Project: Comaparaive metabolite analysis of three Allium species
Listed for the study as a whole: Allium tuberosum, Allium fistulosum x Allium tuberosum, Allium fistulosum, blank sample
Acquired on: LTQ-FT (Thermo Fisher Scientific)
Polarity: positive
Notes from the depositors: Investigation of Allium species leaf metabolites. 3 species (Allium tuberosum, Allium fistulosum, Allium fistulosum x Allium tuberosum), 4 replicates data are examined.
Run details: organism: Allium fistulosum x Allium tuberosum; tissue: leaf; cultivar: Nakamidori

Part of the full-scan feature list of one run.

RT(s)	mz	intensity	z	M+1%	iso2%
3104	610.296	4.1e4	-	-	-
3104	1123.720	3.1e4	-	-	-
3104	553.263	2.3e4	-	-	-
3104	470.358	2.1e4	-	-	-
3104	812.424	1.6e4	-	-	-
3106	667.180	8.5e4	-	-	-
3106	702.202	2.7e4	1	54	-
3106	609.240	2.1e4	-	-	-
3106	818.417	1.7e4	-	-	-
3106	948.205	1.5e4	-	-	-
3106	702.230	1.4e4	-	-	-
3106	249.206	1.4e4	-	-	-
3108	555.177	7.7e4	-	-	-
3108	777.237	5.7e4	-	-	-
3108	649.127	2.6e4	-	-	-
3108	743.195	2.6e4	-	-	-
3108	614.486	2.5e4	-	-	-
3108	609.314	2.3e4	-	-	-
3108	940.290	2.2e4	-	-	-
3108	779.233	2.0e4	-	-	-
3108	376.027	1.6e4	-	-	-
3111	556.175	6.7e4	-	-	-
3111	741.199	5.0e4	-	-	-
3111	309.998	4.5e4	-	-	-
3111	816.218	1.7e4	-	-	-
3111	610.307	1.6e4	-	-	-
3111	377.047	1.4e4	-	-	-
3112	378.029	4.9e4	1	29	-
3112	1013.313	1.4e4	-	-	-
3114	1140.701	1.9e4	-	-	-
3114	577.105	1.4e4	-	-	-
3116	1020.227	2.1e4	-	-	-
3116	608.270	1.4e4	-	-	-
3116	519.133	1.4e4	-	-	-
3117	732.566	7.8e4	1	45	-
3117	568.194	5.4e4	-	-	-
3117	575.108	3.2e4	-	-	-
3117	782.590	1.4e4	-	-	-
3119	851.257	3.5e4	-	-	-
3119	1089.328	1.6e4	-	-	-
